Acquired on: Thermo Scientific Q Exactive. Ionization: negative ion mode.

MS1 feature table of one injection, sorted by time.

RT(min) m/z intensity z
5.69 273.134 5.3e4 -
5.69 136.967 5.1e4 -
5.69 435.223 5.0e4 -
5.69 405.213 4.8e4 -
5.69 479.286 4.8e4 -
5.69 84.009 4.6e4 -
5.69 139.076 4.5e4 -
5.69 153.092 4.5e4 -
5.69 493.265 4.3e4 -
5.69 195.103 4.3e4 -
5.69 415.234 4.3e4 -
5.69 122.061 4.3e4 -
5.69 401.218 4.2e4 -
5.69 177.092 4.2e4 -
5.69 319.140 4.1e4 -
5.69 213.077 4.1e4 -
5.69 435.260 4.1e4 -
5.69 417.213 4.0e4 -
5.69 463.255 3.9e4 -
5.69 109.066 3.8e4 -
5.69 389.218 3.6e4 -
5.69 359.171 3.5e4 -
5.69 475.254 3.4e4 -
5.69 491.286 3.3e4 -
5.69 164.035 3.2e4 -
5.69 535.312 3.1e4 -
5.69 173.118 3.1e4 -
5.69 180.041 2.9e4 -
5.69 257.140 2.9e4 -
5.70 159.965 3.1e5 -
5.70 113.061 3.1e5 -
5.70 155.072 3.0e5 -
5.70 168.067 1.5e5 -
5.70 109.041 1.3e5 -
5.70 317.160 1.3e5 -
5.70 215.051 1.2e5 -
5.70 311.169 1.2e5 -
5.70 118.041 9.9e4 -
5.70 361.187 8.2e4 -
5.70 275.150 7.4e4 -
5.70 177.077 7.3e4 -
5.70 461.276 6.9e4 -
5.70 391.197 6.9e4 -
5.70 95.050 6.5e4 -
5.70 161.082 6.4e4 -
5.70 204.968 6.1e4 -
5.70 345.192 5.8e4 -
5.70 167.071 5.1e4 -
5.70 393.213 5.1e4 -
5.70 291.145 5.1e4 -
5.70 201.077 4.9e4 -
5.70 124.040 4.8e4 -
5.70 203.092 4.6e4 -
5.70 87.020 4.6e4 -
5.70 289.129 4.6e4 -
5.70 431.228 4.5e4 -
5.70 319.176 4.4e4 -
5.70 373.187 4.3e4 -
5.70 315.145 4.3e4 -
5.70 87.045 4.2e4 -
5.70 474.883 4.0e4 -
5.70 417.249 3.9e4 -
5.70 231.087 3.8e4 -
5.70 136.052 3.8e4 -
5.70 175.061 3.7e4 -
5.70 387.202 3.6e4 -
5.70 327.181 3.5e4 -
5.70 303.145 3.4e4 -
5.70 206.966 3.2e4 -
5.70 361.223 3.2e4 -
5.70 285.182 2.9e4 -
5.70 183.060 2.9e4 -
5.70 156.060 2.9e4 -
5.71 150.002 1.4e5 -
5.71 148.906 9.3e4 -
5.71 215.092 5.3e4 -
5.71 184.098 4.3e4 -
5.71 359.207 3.3e4 -
5.71 153.031 2.9e4 -
5.72 179.918 1.3e5 -
5.72 224.166 9.4e4 -
5.72 181.917 5.6e4 -
5.72 124.007 4.9e4 -
5.72 110.036 4.2e4 -
5.72 206.942 3.8e4 -
5.72 238.877 3.7e4 -
5.72 236.879 3.0e4 -
5.73 135.045 1.8e5 -
5.73 281.108 1.6e5 -
5.73 157.123 9.4e4 -
5.73 82.041 7.8e4 -
5.73 96.970 7.7e4 -
5.73 211.134 4.1e4 -
5.73 181.135 3.3e4 -
5.74 251.071 2.5e5 -
5.74 148.907 2.1e5 -
5.74 186.104 1.5e5 -
5.74 93.035 6.0e4 -
5.74 116.044 5.9e4 -
5.74 220.996 5.6e4 -
5.74 82.030 5.4e4 -
5.74 94.030 5.1e4 -
5.74 158.909 4.3e4 -
5.74 119.077 3.8e4 -
5.74 103.025 3.7e4 -
5.74 242.176 3.6e4 -
5.74 155.874 2.4e5 -
5.74 116.935 1.9e5 -
5.74 145.051 1.8e5 -
5.74 218.006 1.6e5 -
5.74 88.040 1.4e5 -
5.74 173.956 1.3e5 -
5.74 219.002 1.1e5 -
5.74 182.922 9.7e4 -
5.74 137.025 9.4e4 -
5.74 95.025 8.9e4 -
5.74 157.872 7.2e4 -
5.74 215.838 6.4e4 -
5.74 278.929 5.5e4 -
5.74 166.014 5.2e4 -
5.74 376.906 4.7e4 -
5.74 217.836 3.7e4 -
5.74 245.845 3.5e4 -
5.74 167.066 3.4e4 -
5.74 159.869 2.8e4 -
5.75 134.866 3.3e5 -
5.75 94.981 2.8e5 -
5.75 73.029 2.8e5 -
5.75 162.940 2.7e5 -
5.75 165.038 2.2e5 -
5.75 157.087 1.9e5 -
5.75 174.992 1.8e5 -
5.75 119.976 1.6e5 -
5.75 126.056 1.5e5 -
5.75 116.929 1.3e5 -
5.75 136.862 1.3e5 -
5.75 243.010 1.3e5 -
5.75 159.066 9.3e4 -
5.75 116.035 8.8e4 -
5.75 160.935 7.9e4 -
5.75 128.045 7.4e4 -
5.75 88.004 6.4e4 -
5.75 224.803 6.4e4 -
5.75 157.871 6.1e4 -
5.75 195.051 6.0e4 -
5.75 135.971 5.9e4 -
5.75 159.939 5.0e4 -
5.75 71.013 4.4e4 -
5.75 247.843 3.2e4 -
5.75 139.015 2.8e4 -
5.75 195.077 2.8e4 -
5.76 158.939 2.5e5 -
5.76 156.912 1.9e5 -
5.76 116.973 1.8e5 -
5.76 74.024 1.7e5 -
5.76 158.910 7.9e4 -
5.76 96.960 5.1e4 -
5.76 102.056 4.2e4 -
5.77 203.028 3.2e5 -
5.77 418.974 2.1e5 -
5.77 142.074 1.5e5 -
5.77 278.986 1.4e5 -
5.77 363.202 1.4e5 -
5.77 305.160 1.3e5 -
5.77 379.197 1.3e5 -
5.77 333.155 1.2e5 -
5.77 352.213 7.8e4 -
5.77 197.049 6.8e4 -
5.78 299.006 3.3e5 -
5.78 265.075 2.8e5 -
5.78 360.989 2.4e5 -
5.78 459.327 1.9e5 -
5.78 390.001 1.9e5 -
5.78 328.984 1.2e5 -
5.78 273.053 8.4e4 -
5.79 381.009 2.8e5 -
5.79 813.015 2.0e5 -
5.79 428.022 1.6e5 -
5.79 895.017 1.3e5 -
5.79 122.022 1.3e5 -
5.79 740.002 1.3e5 -
5.79 545.015 1.3e5 -
5.80 138.988 2.8e5 -
5.80 686.519 2.8e5 -
5.80 575.997 1.5e5 -
5.80 550.624 9.7e4 -
5.81 604.014 3.5e5 -
5.81 125.993 6.2e4 -
5.82 140.856 2.5e5 -
5.83 225.027 3.1e5 -
5.83 850.524 2.4e5 -
5.83 171.027 1.6e5 -
5.83 282.975 9.7e4 -
5.83 715.648 8.1e4 -
5.83 805.030 7.2e4 -
5.83 72.072 4.9e4 -
5.84 551.445 3.4e5 -
5.84 82.003 2.5e5 -
5.84 718.046 2.4e5 -
5.84 526.988 2.2e5 -
5.84 608.991 8.0e4 -
5.85 140.009 1.7e5 -
5.86 891.024 3.3e5 -
5.86 897.499 3.2e5 -
5.86 362.982 3.1e5 -
5.86 472.037 3.1e5 -
5.86 809.523 2.6e5 -
5.86 632.524 2.0e5 -
5.86 701.023 1.8e5 -
5.86 691.187 1.7e5 -
5.86 714.426 8.5e4 -
5.87 82.003 2.5e5 -
5.87 633.540 2.2e5 -
5.87 365.032 2.0e5 -
5.87 619.020 1.6e5 -
5.88 210.000 2.8e5 -
5.88 203.032 2.7e5 -
5.88 740.003 2.0e5 -
5.88 633.548 1.5e5 -
5.88 292.011 8.9e4 -
5.88 577.549 8.4e4 -
5.88 374.006 7.2e4 -
5.88 292.003 7.0e4 -
5.89 604.515 9.2e4 -
5.89 800.049 8.5e4 -
5.89 85.595 6.1e4 -
5.90 675.040 2.8e5 -
5.90 932.525 2.2e5 -
5.90 444.985 2.0e5 -
5.90 962.551 8.5e4 -
5.90 715.651 8.0e4 -
5.91 973.026 2.8e5 -
5.91 113.993 1.5e5 -
5.92 891.526 2.6e5 -
5.92 198.975 2.2e5 -
5.92 197.043 1.9e5 -
5.92 305.100 6.8e4 -
5.93 140.749 1.3e5 -
5.93 141.285 1.2e5 -
5.93 112.986 4.2e4 -
5.94 822.005 1.9e5 -
5.94 692.072 1.6e5 -
5.94 550.614 1.5e5 -
5.95 124.002 3.1e5 -
5.95 553.011 2.5e5 -
5.95 447.034 9.6e4 -
5.95 139.662 6.5e4 -
5.96 528.066 3.1e5 -
5.96 932.025 2.9e5 -
5.96 591.024 2.6e5 -
5.96 627.018 7.0e4 -
5.97 141.178 2.7e5 -
5.98 697.998 2.0e5 -
5.98 545.015 1.7e5 -
5.98 223.058 1.5e5 -
5.98 493.994 1.4e5 -
5.98 113.993 1.3e5 -
5.98 222.985 7.5e4 -
5.99 157.012 1.6e5 -
5.99 171.027 7.0e4 -
6.00 138.988 3.1e5 -
6.00 904.007 1.3e5 -
6.00 529.069 5.9e4 -
6.01 615.995 2.9e5 -
6.01 82.003 2.2e5 -
6.01 610.069 1.8e5 -
6.01 657.498 1.1e5 -
6.01 125.993 1.1e5 -
6.02 463.012 2.9e5 -
6.02 130.061 2.1e5 -
6.02 862.002 1.7e5 -
6.02 635.014 1.3e5 -
6.02 780.000 1.3e5 -
6.02 739.500 1.3e5 -
6.02 986.010 9.9e4 -
6.03 468.706 1.7e5 -
6.03 142.996 1.6e5 -
6.03 155.032 1.1e5 -
6.03 668.976 1.0e5 -
6.03 519.348 9.9e4 -
6.03 141.285 9.2e4 -
6.04 180.957 1.5e5 -
6.04 698.499 7.5e4 -
6.04 118.010 3.1e4 -
6.05 459.327 2.0e5 -
6.05 510.025 9.6e4 -
6.05 199.009 8.7e4 -
6.05 129.092 3.3e4 -
6.06 142.074 3.2e5 -
6.06 85.999 2.8e5 -
6.06 238.994 2.1e5 -
6.06 346.260 8.6e4 -
6.06 404.003 7.9e4 -
6.06 124.052 2.9e4 -
6.06 283.029 3.0e5 -
6.06 101.024 2.6e5 -
6.06 265.075 2.4e5 -
6.06 386.785 2.1e5 -
6.06 469.357 1.0e5 -
6.06 460.330 1.0e5 -
6.06 791.979 7.9e4 -
6.06 141.171 6.7e4 -
6.06 327.046 6.2e4 -
6.07 381.009 3.0e5 -
6.07 118.970 2.1e5 -
6.07 533.991 2.0e5 -
6.07 316.979 8.9e4 -
6.07 142.966 8.2e4 -
6.07 180.041 8.2e4 -
6.07 844.963 3.5e4 -
6.07 398.982 3.4e4 -
6.08 246.981 2.0e5 -
6.08 832.981 9.4e4 -
6.08 361.187 7.9e4 -
6.09 222.915 3.0e5 -
6.09 113.061 2.2e5 -
6.09 122.022 1.5e5 -
6.09 386.779 1.1e5 -
6.09 331.176 7.7e4 -
6.09 194.988 6.9e4 -
6.09 545.972 3.6e4 -
6.09 304.039 2.8e4 -
6.10 116.072 3.3e5 -
6.10 320.034 2.5e5 -
6.10 328.984 2.1e5 -
6.10 182.013 7.6e4 -
6.10 926.965 7.2e4 -
6.10 164.072 6.9e4 -
6.10 211.059 5.5e4 -
6.10 648.046 3.3e4 -
6.11 402.037 2.4e5 -
6.11 484.040 1.9e5 -
6.11 82.003 8.3e4 -
6.11 447.067 6.7e4 -
6.11 553.987 5.8e4 -
6.11 140.799 5.6e4 -
6.12 390.001 3.5e5 -
6.12 113.061 3.2e5 -
6.12 307.998 2.4e5 -
6.12 146.966 2.3e5 -
6.12 417.322 2.1e5 1
6.12 472.003 1.1e5 -
6.12 421.244 1.0e5 -
6.12 137.061 8.1e4 -
6.12 495.281 8.0e4 -
6.12 566.043 7.2e4 -
6.12 182.955 6.5e4 -
6.12 299.150 6.4e4 -
6.12 586.974 6.2e4 -
6.12 357.192 6.2e4 -
6.12 321.192 6.1e4 -
6.12 554.006 6.1e4 -
6.12 225.113 5.1e4 -
6.12 137.028 5.1e4 -
6.12 680.957 3.2e4 -
6.13 225.994 2.7e5 -
6.13 238.031 1.9e5 -
6.13 379.197 1.8e5 -
6.13 99.045 1.4e5 -
6.13 168.066 1.1e5 -
6.13 120.017 1.1e5 -
6.13 375.202 9.8e4 -
6.13 352.213 9.4e4 -
6.13 111.045 9.2e4 -
6.13 277.129 7.2e4 -
6.13 275.150 6.2e4 -
6.13 239.060 5.9e4 -
6.13 435.223 5.5e4 -
6.13 435.260 5.3e4 -
6.13 181.035 5.2e4 -
6.13 165.041 4.9e4 -
6.13 459.260 4.3e4 -
6.14 97.066 1.9e5 -
6.14 305.160 1.6e5 -
6.14 401.130 1.1e5 -
6.14 197.049 8.9e4 -
6.14 180.038 8.1e4 -
6.14 95.050 7.6e4 -
6.14 241.108 7.5e4 -
6.14 403.233 6.6e4 -
6.14 405.213 6.1e4 -
6.14 449.239 5.5e4 -
6.14 535.312 4.4e4 -
6.14 417.213 4.4e4 -
6.14 109.030 4.2e4 -
6.14 315.145 4.2e4 -
6.15 363.203 1.7e5 -
6.15 341.109 1.4e5 -
6.15 163.024 1.3e5 -
6.15 333.156 1.3e5 -
6.15 317.160 1.1e5 -
6.15 215.065 1.0e5 -
6.15 246.041 9.6e4 -
6.15 140.009 7.2e4 -
6.15 165.028 6.4e4 -
6.15 335.090 5.3e4 -
6.15 387.202 4.8e4 -
6.15 261.134 4.6e4 -
6.15 479.286 4.6e4 -
6.15 535.291 4.1e4 -
